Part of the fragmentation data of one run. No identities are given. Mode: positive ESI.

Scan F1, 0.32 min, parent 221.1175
-----
m=137.0598 h=126
m=147.0798 h=131
m=149.0234 h=383
m=161.0967 h=256
m=163.0385 h=346
m=165.0547 h=615
m=175.1120 h=204
m=179.1065 h=645
m=203.1059 h=204
m=221.1151 h=999
-----

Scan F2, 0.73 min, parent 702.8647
-----
m=90.9765 h=316
m=158.9643 h=651
m=226.9518 h=999
-----

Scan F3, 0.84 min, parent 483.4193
-----
m=86.0797 h=35
m=91.0031 h=34
m=122.0719 h=122
m=169.8859 h=35
m=186.2218 h=999
m=286.1811 h=36
m=325.3208 h=34
m=408.1572 h=38
m=431.2823 h=35
m=451.9959 h=34
-----

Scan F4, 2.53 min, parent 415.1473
-----
m=110.0712 h=47
m=122.0713 h=121
m=123.0792 h=53
m=124.0869 h=44
m=139.0976 h=30
m=167.0931 h=35
m=253.1119 h=491
m=281.1069 h=999
m=314.0869 h=279
-----

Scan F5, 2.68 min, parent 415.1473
-----
m=110.0714 h=48
m=122.0714 h=112
m=123.0792 h=44
m=124.0870 h=42
m=167.0929 h=37
m=253.1122 h=442
m=281.1071 h=999
m=314.0870 h=254
-----

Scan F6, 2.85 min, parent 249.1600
-----
m=122.0731 h=15
m=221.1413 h=19
m=231.1130 h=351
m=249.1573 h=999
-----

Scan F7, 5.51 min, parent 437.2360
-----
m=122.0712 h=7
m=437.2362 h=999
-----

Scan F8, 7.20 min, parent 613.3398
-----
m=122.0711 h=999
-----

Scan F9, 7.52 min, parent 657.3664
-----
m=656.3702 h=50
m=657.2833 h=162
m=657.3947 h=999
-----

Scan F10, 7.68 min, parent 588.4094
-----
m=122.0716 h=999
-----

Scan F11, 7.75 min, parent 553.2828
-----
m=122.0711 h=999
-----

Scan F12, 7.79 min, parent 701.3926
-----
m=122.0716 h=999
-----

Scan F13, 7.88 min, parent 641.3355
-----
m=122.0715 h=999
-----

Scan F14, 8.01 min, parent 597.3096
-----
m=122.0712 h=999
-----

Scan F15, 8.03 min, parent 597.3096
-----
m=122.0714 h=999
-----

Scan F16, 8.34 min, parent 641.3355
-----
m=122.0720 h=999
-----

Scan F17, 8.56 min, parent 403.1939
-----
m=259.0791 h=54
m=287.1105 h=999
m=343.1281 h=59
m=403.1946 h=643
-----

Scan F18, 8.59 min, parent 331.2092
-----
m=229.1827 h=12
m=331.2098 h=999
-----

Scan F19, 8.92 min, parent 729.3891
-----
m=122.0710 h=999
-----

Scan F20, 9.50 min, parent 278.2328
-----
m=204.0663 h=377
m=204.1031 h=410
m=218.0842 h=666
m=218.1169 h=999
m=232.1359 h=430
m=233.1341 h=517
m=246.0779 h=322
m=246.1136 h=677
m=260.1316 h=311
m=263.1077 h=304
-----

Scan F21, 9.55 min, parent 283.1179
-----
m=163.0753 h=473
m=195.1165 h=478
m=209.0962 h=476
m=209.1320 h=504
m=223.1125 h=999
m=223.1328 h=553
m=237.1274 h=547
m=241.1198 h=558
m=255.1022 h=553
m=255.1360 h=638
-----

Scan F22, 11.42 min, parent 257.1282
-----
m=184.1122 h=75
m=200.0943 h=78
m=201.1396 h=81
m=212.1073 h=240
m=228.0891 h=359
m=229.0999 h=337
m=229.1339 h=999
m=240.1024 h=59
m=242.1054 h=497
m=257.1308 h=800
-----

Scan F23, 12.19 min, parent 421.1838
-----
m=149.0235 h=219
m=189.0548 h=59
m=193.0496 h=131
m=207.0652 h=78
m=217.0852 h=42
m=227.1078 h=26
m=283.1344 h=25
m=305.0668 h=27
m=305.0993 h=247
m=421.1880 h=999
-----

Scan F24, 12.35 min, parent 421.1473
-----
m=149.0234 h=278
m=189.0549 h=53
m=193.0494 h=260
m=207.0651 h=71
m=217.0863 h=57
m=305.0656 h=533
m=305.1017 h=899
m=306.0688 h=67
m=306.1053 h=119
m=421.1514 h=999
-----

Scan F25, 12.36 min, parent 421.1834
-----
m=149.0233 h=182
m=189.0548 h=35
m=193.0495 h=138
m=207.0651 h=60
m=255.1573 h=30
m=305.0656 h=437
m=305.1018 h=572
m=306.0695 h=63
m=306.1055 h=80
m=421.1876 h=999
-----

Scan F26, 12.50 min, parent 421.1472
-----
m=139.0730 h=36
m=149.0234 h=126
m=193.0500 h=61
m=207.0658 h=38
m=255.1566 h=76
m=305.0641 h=840
m=305.1001 h=397
m=306.0672 h=111
m=306.1037 h=56
m=421.1424 h=999
-----

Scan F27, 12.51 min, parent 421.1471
-----
m=149.0236 h=104
m=193.0497 h=64
m=207.0655 h=34
m=255.1569 h=58
m=277.0681 h=30
m=305.0658 h=883
m=305.1017 h=273
m=306.0695 h=124
m=306.1056 h=42
m=421.1439 h=999
-----

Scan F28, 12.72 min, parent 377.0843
-----
m=149.0235 h=88
m=193.0497 h=72
m=257.1174 h=84
m=285.1126 h=69
m=299.1291 h=75
m=299.1659 h=68
m=303.1602 h=93
m=317.1402 h=73
m=345.1725 h=75
m=377.0880 h=999
-----

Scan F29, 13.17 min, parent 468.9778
-----
m=169.0132 h=255
m=174.0675 h=556
m=175.0753 h=161
m=186.0159 h=107
m=300.9719 h=49
m=324.0637 h=32
m=326.9516 h=50
m=341.0642 h=24
m=342.0731 h=26
m=468.9778 h=999
-----

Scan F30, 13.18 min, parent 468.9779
-----
m=169.0132 h=256
m=174.0677 h=571
m=175.0755 h=166
m=186.0160 h=97
m=300.9724 h=50
m=324.0634 h=33
m=326.9514 h=55
m=341.0663 h=27
m=342.0737 h=25
m=468.9781 h=999
-----

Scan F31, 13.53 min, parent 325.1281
-----
m=149.0227 h=728
m=215.1071 h=907
m=223.0752 h=755
m=233.1170 h=808
m=237.1277 h=729
m=251.1068 h=999
m=265.1229 h=980
m=265.1602 h=993
m=279.1384 h=838
m=307.1710 h=910
-----

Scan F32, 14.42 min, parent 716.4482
-----
m=328.2024 h=335
m=416.2549 h=889
m=458.3019 h=999
m=459.3188 h=243
m=568.3948 h=302
m=586.4092 h=654
m=587.4097 h=215
m=642.4387 h=227
m=698.4750 h=419
m=699.4782 h=159
-----

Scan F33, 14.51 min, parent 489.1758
-----
m=104.1075 h=144
m=117.0553 h=152
m=149.0235 h=999
m=184.0737 h=350
m=193.0498 h=956
m=217.0876 h=125
m=253.1081 h=122
m=279.1231 h=619
m=341.0663 h=294
m=391.1726 h=229
-----

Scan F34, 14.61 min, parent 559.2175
-----
m=149.0235 h=999
m=193.0497 h=565
m=199.0756 h=226
m=217.0861 h=243
m=255.0866 h=115
m=281.1021 h=109
m=341.0659 h=331
m=359.0765 h=141
m=385.0922 h=343
m=429.1183 h=225
-----

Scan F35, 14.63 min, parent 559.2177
-----
m=149.0236 h=999
m=193.0499 h=588
m=199.0757 h=205
m=217.0863 h=252
m=255.0868 h=119
m=281.1025 h=123
m=341.0662 h=317
m=359.0768 h=122
m=385.0924 h=328
m=429.1184 h=232
-----

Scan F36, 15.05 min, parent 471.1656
-----
m=144.1019 h=49
m=149.0234 h=999
m=189.0547 h=157
m=193.0496 h=163
m=207.0655 h=70
m=217.0861 h=170
m=236.1494 h=198
m=341.0657 h=208
m=355.0815 h=57
m=359.0773 h=51
-----

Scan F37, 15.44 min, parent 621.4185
-----
m=149.0234 h=999
-----

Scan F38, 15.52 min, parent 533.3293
-----
m=403.1785 h=5
m=533.3295 h=999
-----

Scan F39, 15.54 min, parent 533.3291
-----
m=163.0393 h=999
-----

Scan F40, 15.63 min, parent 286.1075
-----
m=214.0864 h=79
m=241.1072 h=76
m=242.1149 h=120
m=258.0773 h=129
m=268.0970 h=197
m=286.1049 h=999
-----

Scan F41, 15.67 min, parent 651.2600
-----
m=336.1208 h=704
m=337.1242 h=999
m=338.1267 h=674
-----

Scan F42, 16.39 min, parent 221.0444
-----
m=107.0491 h=54
m=111.0441 h=325
m=121.0285 h=63
m=133.0286 h=74
m=135.0442 h=128
m=149.0235 h=68
m=161.0233 h=60
m=163.0392 h=270
m=193.0498 h=187
m=221.0461 h=999
-----

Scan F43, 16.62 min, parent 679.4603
-----
m=679.3154 h=58
m=679.3718 h=151
m=679.4896 h=999
-----

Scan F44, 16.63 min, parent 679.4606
-----
m=74.0244 h=391
m=100.8508 h=444
m=145.0829 h=395
m=149.0243 h=880
m=182.8346 h=424
m=184.0747 h=999
m=389.2584 h=428
m=520.7896 h=394
m=581.1273 h=476
m=665.0654 h=442
-----

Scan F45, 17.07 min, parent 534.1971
-----
m=403.1430 h=999
-----

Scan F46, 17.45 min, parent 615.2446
-----
m=492.1789 h=191
m=498.2396 h=161
m=521.2349 h=431
m=523.2145 h=999
m=524.2181 h=406
m=542.2341 h=903
m=543.2394 h=455
m=553.2632 h=193
m=571.2760 h=922
m=572.2797 h=350
-----

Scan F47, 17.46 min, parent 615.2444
-----
m=492.1935 h=173
m=498.2405 h=170
m=521.2356 h=422
m=523.2153 h=999
m=524.2189 h=397
m=542.2350 h=945
m=543.2402 h=463
m=553.2640 h=200
m=571.2768 h=914
m=572.2805 h=353
-----

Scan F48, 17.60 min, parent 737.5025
-----
m=149.0226 h=999
-----

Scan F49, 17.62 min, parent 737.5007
-----
m=183.9244 h=549
m=184.0721 h=579
m=193.0489 h=706
m=574.3925 h=999
m=576.4058 h=746
-----

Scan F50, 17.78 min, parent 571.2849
-----
m=74.0181 h=37
m=79.0539 h=38
m=89.0417 h=659
m=98.9838 h=51
m=124.9997 h=999
m=143.0106 h=54
m=149.0230 h=100
m=184.0730 h=88
m=185.0766 h=37
m=187.0187 h=528
-----

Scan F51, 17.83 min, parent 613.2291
-----
m=490.1640 h=215
m=495.2016 h=150
m=496.2133 h=125
m=519.2031 h=394
m=521.1815 h=999
m=525.2466 h=140
m=540.1996 h=915
m=541.2053 h=188
m=551.2280 h=244
m=569.2385 h=743
-----

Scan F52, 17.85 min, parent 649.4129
-----
m=149.0240 h=456
m=163.0390 h=582
m=184.0745 h=718
m=421.1099 h=999
-----

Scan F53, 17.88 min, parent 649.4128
-----
m=149.0243 h=761
m=184.0740 h=999
-----

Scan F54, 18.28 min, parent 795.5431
-----
m=149.0238 h=999
-----

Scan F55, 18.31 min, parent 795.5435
-----
m=104.1074 h=999
-----

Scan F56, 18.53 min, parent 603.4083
-----
m=561.3619 h=999
m=562.3818 h=262
-----

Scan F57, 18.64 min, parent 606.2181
-----
m=117.0543 h=298
m=149.0231 h=288
m=163.0390 h=645
m=184.0735 h=408
m=221.0433 h=395
m=415.1397 h=999
m=563.3840 h=269
-----

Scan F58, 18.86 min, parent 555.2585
-----
m=69.0697 h=153
m=149.0233 h=999
m=150.0268 h=41
m=167.0336 h=64
m=199.0754 h=117
m=217.0858 h=546
m=235.0965 h=122
m=253.1069 h=341
m=383.1124 h=120
m=401.1230 h=132
-----

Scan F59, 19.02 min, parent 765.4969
-----
m=184.0731 h=999
-----

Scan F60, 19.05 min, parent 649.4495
-----
m=184.0741 h=302
m=481.2635 h=657
m=487.3242 h=999
m=488.3394 h=229
-----

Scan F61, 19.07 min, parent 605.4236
-----
m=437.2358 h=999
-----

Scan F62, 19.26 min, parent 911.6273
-----
m=473.1161 h=999
-----

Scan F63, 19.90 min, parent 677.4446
-----
m=184.0731 h=999
m=509.2694 h=315
-----

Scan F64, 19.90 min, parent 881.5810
-----
m=881.4679 h=303
m=881.6417 h=999
-----

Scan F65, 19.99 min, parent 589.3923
-----
m=421.2054 h=999
-----

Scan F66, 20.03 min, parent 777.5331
-----
m=100.1123 h=642
m=144.1026 h=446
m=162.1124 h=312
m=184.0735 h=411
m=494.3609 h=462
m=520.3804 h=999
m=735.5330 h=461
-----

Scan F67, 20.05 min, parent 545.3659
-----
m=377.1781 h=999
-----

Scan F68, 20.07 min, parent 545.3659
-----
m=377.1784 h=999
-----

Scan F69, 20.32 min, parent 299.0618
-----
m=169.1014 h=565
m=211.1473 h=774
m=225.1259 h=566
m=239.1057 h=529
m=239.1427 h=765
m=267.1153 h=685
m=271.1470 h=515
m=284.1185 h=999
m=287.9998 h=488
-----

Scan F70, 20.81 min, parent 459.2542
-----
m=95.0855 h=69
m=107.0859 h=59
m=109.1014 h=65
m=119.0855 h=49
m=121.1014 h=53
m=123.1170 h=44
m=147.1167 h=49
m=159.1176 h=54
m=161.1330 h=58
m=459.2553 h=999
-----

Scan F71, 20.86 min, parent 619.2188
-----
m=443.2232 h=97
m=471.2180 h=196
m=472.2255 h=999
m=473.2332 h=194
m=487.2121 h=248
m=488.2195 h=290
m=497.1972 h=227
m=498.2040 h=279
m=532.2266 h=468
m=533.2305 h=117
-----

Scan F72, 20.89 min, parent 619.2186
-----
m=443.2225 h=107
m=471.2190 h=174
m=472.2256 h=999
m=473.2094 h=52
m=487.2123 h=210
m=488.2335 h=245
m=497.1966 h=205
m=498.2191 h=268
m=515.2250 h=87
m=532.2268 h=469
-----

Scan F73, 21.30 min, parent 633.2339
-----
m=486.2046 h=147
m=487.2126 h=315
m=497.1971 h=630
m=498.2039 h=892
m=499.2085 h=247
m=501.2282 h=468
m=502.2500 h=647
m=503.2539 h=189
m=546.2439 h=999
m=547.2476 h=371
-----

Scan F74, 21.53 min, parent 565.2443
-----
m=452.2212 h=215
m=475.2562 h=127
m=477.2689 h=148
m=492.2288 h=192
m=493.2625 h=224
m=503.1843 h=85
m=503.2443 h=999
m=505.2396 h=89
m=521.2546 h=712
m=537.2668 h=333
-----

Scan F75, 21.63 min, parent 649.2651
-----
m=457.2011 h=160
m=471.2178 h=999
m=472.2244 h=790
m=473.2301 h=115
m=503.2439 h=279
m=530.2308 h=158
m=558.2257 h=639
m=559.2454 h=159
m=571.2521 h=125
m=589.2649 h=124
-----

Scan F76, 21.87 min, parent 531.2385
-----
m=443.2246 h=18
m=444.2321 h=26
m=458.2467 h=159
m=459.2548 h=72
m=473.2358 h=20
m=487.2490 h=15
m=503.2456 h=42
m=516.2289 h=17
m=517.2357 h=14
m=531.2389 h=999
-----

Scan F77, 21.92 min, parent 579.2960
-----
m=472.2627 h=301
m=487.2494 h=468
m=488.2567 h=999
m=489.2616 h=313
m=503.2826 h=971
m=504.2887 h=310
m=519.2762 h=915
m=520.2806 h=410
m=547.2891 h=794
m=548.2921 h=371
-----

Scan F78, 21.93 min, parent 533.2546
-----
m=459.2530 h=55
m=460.2350 h=54
m=461.2777 h=177
m=476.2178 h=82
m=477.2267 h=199
m=489.2695 h=75
m=504.2507 h=46
m=505.2603 h=743
m=506.2626 h=134
m=533.2549 h=999
-----

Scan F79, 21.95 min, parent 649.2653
-----
m=487.2213 h=128
m=498.2015 h=213
m=499.2113 h=425
m=502.2343 h=436
m=503.2435 h=796
m=515.2145 h=110
m=530.2291 h=272
m=531.2398 h=292
m=557.2183 h=235
m=562.2560 h=999
-----

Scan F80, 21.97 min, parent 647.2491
-----
m=496.2038 h=215
m=497.1969 h=574
m=498.2008 h=210
m=500.2357 h=496
m=501.2427 h=999
m=502.2471 h=333
m=528.2330 h=292
m=529.2394 h=421
m=560.2622 h=866
m=561.2648 h=369
-----

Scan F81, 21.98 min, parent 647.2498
-----
m=496.1898 h=198
m=497.1974 h=555
m=498.2013 h=189
m=500.2219 h=470
m=501.2285 h=999
m=502.2326 h=298
m=528.2169 h=256
m=529.2229 h=414
m=560.2601 h=875
m=561.2625 h=317
-----

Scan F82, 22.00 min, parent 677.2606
-----
m=525.1938 h=501
m=526.2166 h=999
m=527.2227 h=679
m=544.2289 h=596
m=545.2367 h=985
m=554.2134 h=495
m=558.2318 h=509
m=585.2360 h=905
m=604.2565 h=576
m=645.2631 h=473
-----

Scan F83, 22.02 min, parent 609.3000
-----
m=461.2259 h=45
m=462.2333 h=89
m=463.2391 h=91
m=547.2719 h=57
m=548.2742 h=169
m=549.1711 h=38
m=549.2070 h=79
m=549.2762 h=999
m=577.2738 h=36
-----

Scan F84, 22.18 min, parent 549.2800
-----
m=475.2155 h=344
m=477.2324 h=426
m=478.2387 h=390
m=489.2639 h=734
m=490.2749 h=405
m=506.2582 h=991
m=517.2664 h=698
m=518.2740 h=953
m=521.2977 h=999
m=534.2711 h=543
-----

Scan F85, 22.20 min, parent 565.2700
-----
m=481.2501 h=97
m=494.2207 h=102
m=503.2464 h=78
m=504.2495 h=140
m=505.1884 h=51
m=505.2507 h=999
m=506.2579 h=585
m=509.2599 h=59
m=537.2770 h=614
m=565.2727 h=161
-----

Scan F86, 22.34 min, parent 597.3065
-----
m=99.8907 h=201
m=106.8862 h=192
m=194.2296 h=185
m=227.9004 h=198
m=283.8943 h=190
m=489.1501 h=271
m=495.2729 h=193
m=539.2644 h=999
m=565.2942 h=462
m=566.3168 h=187
-----

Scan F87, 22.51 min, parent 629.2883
-----
m=101.0595 h=95
m=497.2339 h=313
m=514.2366 h=206
m=519.2751 h=168
m=529.1945 h=80
m=529.2596 h=999
m=534.2181 h=138
m=561.3035 h=437
m=565.2376 h=253
m=597.2833 h=190
-----

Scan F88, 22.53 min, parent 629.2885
-----
m=101.0596 h=111
m=479.2548 h=105
m=497.2332 h=240
m=514.2342 h=197
m=519.2889 h=169
m=529.2598 h=999
m=534.2334 h=150
m=561.3033 h=536
m=565.2516 h=227
m=597.2833 h=157
-----

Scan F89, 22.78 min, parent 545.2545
-----
m=81.0701 h=76
m=257.2271 h=55
m=443.2243 h=87
m=458.1937 h=90
m=458.2463 h=999
m=459.2625 h=52
m=485.2474 h=92
m=513.2452 h=48
m=517.2750 h=189
m=530.2473 h=55
-----

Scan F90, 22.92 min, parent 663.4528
-----
m=327.0774 h=39
m=383.1409 h=278
m=439.2033 h=813
m=495.2659 h=999
m=496.2675 h=40
m=551.3286 h=63
-----

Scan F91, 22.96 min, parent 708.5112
-----
m=227.2005 h=368
m=236.1492 h=158
m=383.1421 h=65
m=439.2029 h=380
m=472.3635 h=71
m=495.1756 h=36
m=495.2043 h=54
m=495.2658 h=999
m=551.3283 h=214
-----

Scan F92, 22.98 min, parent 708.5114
-----
m=227.2007 h=30
m=236.1495 h=97
m=383.1402 h=52
m=439.2032 h=334
m=472.3624 h=55
m=495.1758 h=47
m=495.2055 h=52
m=495.2660 h=999
m=551.3287 h=194
-----

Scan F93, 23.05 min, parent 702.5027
-----
m=155.0428 h=701
m=184.0733 h=174
m=334.2365 h=246
m=359.2665 h=999
m=431.2512 h=582
m=448.2777 h=466
m=462.2939 h=560
m=588.4818 h=347
m=613.5134 h=751
m=685.5055 h=157
-----

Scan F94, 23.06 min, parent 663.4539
-----
m=327.0787 h=45
m=383.1409 h=283
m=439.1274 h=39
m=439.1542 h=52
m=439.2033 h=746
m=495.1756 h=48
m=495.2081 h=90
m=495.2660 h=999
m=551.3468 h=65
-----

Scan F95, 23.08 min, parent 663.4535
-----
m=327.0782 h=42
m=383.1409 h=278
m=439.2036 h=770
m=495.2661 h=999
m=551.3293 h=59
-----

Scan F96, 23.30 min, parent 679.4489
-----
m=327.0775 h=184
m=381.1306 h=151
m=383.1403 h=692
m=437.1863 h=410
m=439.2032 h=999
m=455.1970 h=338
m=493.2495 h=843
m=495.2674 h=343
m=511.2754 h=652
m=549.3143 h=332
-----

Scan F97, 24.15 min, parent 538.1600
-----
m=91.0571 h=237
m=149.0453 h=124
m=167.0556 h=589
m=169.0520 h=164
m=239.0949 h=133
m=299.0617 h=748
m=300.0628 h=421
m=301.0592 h=999
m=346.9744 h=286
m=361.0272 h=117
-----

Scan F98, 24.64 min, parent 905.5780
-----
m=152.0183 h=49
m=265.8088 h=55
m=489.8585 h=48
m=493.2353 h=121
m=567.2811 h=999
m=595.2794 h=107
m=626.3021 h=268
m=627.3084 h=684
m=784.9008 h=52
m=809.1301 h=49
-----

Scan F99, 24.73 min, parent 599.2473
-----
m=198.9648 h=46
m=270.9861 h=367
m=288.9964 h=56
m=299.1951 h=17
m=345.0224 h=105
m=599.2471 h=999
-----

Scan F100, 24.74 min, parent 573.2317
-----
m=198.9650 h=33
m=228.9759 h=14
m=270.9864 h=318
m=271.9890 h=17
m=288.9962 h=24
m=345.0232 h=67
m=573.2323 h=999
-----

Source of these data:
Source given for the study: environmental samples
Mass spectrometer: Q Exactive
Preparation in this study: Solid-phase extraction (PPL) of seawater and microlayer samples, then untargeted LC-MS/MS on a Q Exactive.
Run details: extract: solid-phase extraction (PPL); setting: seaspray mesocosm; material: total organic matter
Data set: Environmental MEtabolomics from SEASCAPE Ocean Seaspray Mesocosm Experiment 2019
